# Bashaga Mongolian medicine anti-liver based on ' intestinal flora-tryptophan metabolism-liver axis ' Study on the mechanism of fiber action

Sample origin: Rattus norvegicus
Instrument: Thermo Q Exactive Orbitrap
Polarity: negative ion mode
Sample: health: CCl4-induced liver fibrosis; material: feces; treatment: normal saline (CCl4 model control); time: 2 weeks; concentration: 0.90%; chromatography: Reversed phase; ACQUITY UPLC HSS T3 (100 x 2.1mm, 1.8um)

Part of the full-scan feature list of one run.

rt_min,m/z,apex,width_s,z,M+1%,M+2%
7.85,399.2541,9.4e4,7,-,-,-
7.85,419.2803,6.8e4,13,-,-,-
7.85,521.3481,6.6e4,11,-,-,-
7.85,180.8302,3.6e4,50,-,-,-
7.85,541.3193,2.2e4,39,-,-,-
7.85,377.2720,2.2e4,17,-,-,-
7.85,197.9015,2.1e4,13,-,-,-
7.85,154.8677,2.0e4,20,-,-,-
7.88,655.4787,1.1e5,39,-,-,-
7.88,291.1604,2.6e4,26,-,-,-
7.88,109.0394,2.6e4,42,-,-,-
7.88,233.9301,2.2e4,33,-,-,-
7.92,453.3009,2.1e5,9,-,-,-
7.92,375.2542,2.1e5,9,1,24,-
7.92,455.2417,1.7e5,11,1,20,-
7.92,463.3432,1.3e5,15,1,37,-
7.92,199.8861,7.0e4,83,-,-,-
7.92,560.0882,5.7e4,13,-,-,-
7.92,457.2964,3.3e4,28,-,-,-
7.92,653.4621,2.6e4,48,-,-,-
7.96,397.1682,4.0e5,11,1,23,10
7.96,328.2493,4.0e5,9,-,-,-
7.96,422.1084,2.4e5,22,1,26,63
7.96,473.3271,1.9e5,11,-,-,-
7.96,458.0851,1.3e5,11,-,-,-
7.96,460.0821,1.1e5,13,-,-,-
7.96,485.3272,1.1e5,9,-,-,-
7.96,543.0981,1.0e5,11,-,-,-
7.96,255.1964,8.5e4,9,-,-,-
7.96,429.3010,8.0e4,15,-,-,-
7.96,475.3431,7.9e4,15,1,32,-
7.96,449.1272,6.9e4,11,-,-,-
7.96,432.1370,6.4e4,9,-,-,-
7.96,380.1660,6.3e4,11,-,-,-
7.96,440.1504,6.1e4,11,-,-,-
7.96,497.0930,5.8e4,11,-,-,-
7.96,329.2156,5.7e4,17,-,-,-
7.96,465.1557,5.0e4,11,-,-,-
7.96,538.1287,4.4e4,7,-,-,-
7.96,416.1427,4.1e4,11,-,-,-
7.96,177.8440,3.9e4,22,-,-,-
7.96,389.2696,3.7e4,11,-,-,-
7.96,577.0786,3.3e4,15,-,-,-
7.96,414.1582,3.3e4,7,-,-,-
7.96,438.1715,3.0e4,13,-,-,-
7.96,511.7924,2.1e4,22,-,-,-
7.99,293.2123,1.4e5,9,-,-,-
7.99,496.2679,1.3e5,11,-,-,-
7.99,442.1661,7.5e4,11,-,-,-
7.99,398.2909,5.2e4,13,-,-,-
7.99,656.4818,5.2e4,26,-,-,-
7.99,599.3199,5.1e4,20,-,-,-
7.99,343.2287,4.0e4,24,-,-,-
7.99,511.3091,3.7e4,28,-,-,-
7.99,445.1742,2.9e4,17,-,-,-
7.99,389.9215,2.5e4,39,-,-,-
8.03,281.1580,2.2e5,6,-,-,-
8.03,567.3531,2.2e5,13,1,32,-
8.03,601.4111,2.1e5,9,1,37,-
8.03,461.3634,5.2e4,20,-,-,-
8.03,489.3225,4.0e4,20,-,-,-
8.03,355.8496,3.9e4,35,-,-,-
8.03,304.8694,2.2e4,57,-,-,-
8.03,508.3723,2.1e4,15,-,-,-
8.07,476.2782,3.7e5,13,1,29,-
8.07,451.3429,1.4e5,11,-,-,-
8.07,459.3119,5.8e4,11,-,-,-
8.07,499.2678,5.6e4,9,-,-,-
8.07,277.1445,5.6e4,11,-,-,-
8.07,375.2209,4.3e4,17,-,-,-
8.07,377.2155,3.5e4,22,-,-,-
8.07,328.0519,1.5e4,17,-,-,-
8.07,274.8588,1.4e4,20,-,-,-
8.10,568.2177,1.4e5,7,-,-,-
8.10,554.3462,1.3e5,7,-,-,-
8.10,521.2938,1.0e5,15,-,-,-
8.10,606.1913,9.6e4,7,-,-,-
8.10,523.3638,6.2e4,24,-,-,-
8.10,301.7274,4.4e4,24,-,-,-
8.10,265.1480,3.4e4,15,-,-,-
8.10,227.8941,2.9e4,33,-,-,-
8.10,293.7413,2.8e4,31,-,-,-
8.10,401.0878,2.7e4,13,-,-,-
8.10,363.8759,2.6e4,48,-,-,-
8.10,309.8565,2.4e4,57,-,-,-
8.14,297.7331,2.9e5,59,1,17,51
8.14,295.7361,2.8e5,59,-,-,-
8.14,475.3274,1.4e5,9,-,-,-
8.14,483.3116,1.1e5,7,-,-,-
8.14,337.2386,8.1e4,28,-,-,-
8.14,363.2213,5.2e4,11,-,-,-
8.14,499.3639,4.7e4,11,-,-,-
8.14,459.3480,4.3e4,22,-,-,-
8.14,134.8956,4.2e4,22,-,-,-
8.14,231.9432,3.9e4,31,-,-,-
8.14,478.3619,3.8e4,15,-,-,-
8.14,195.8065,3.8e4,22,-,-,-
8.14,245.9033,3.6e4,48,-,-,-
8.14,714.4699,3.5e4,15,-,-,-
8.14,348.8591,3.1e4,54,-,-,-
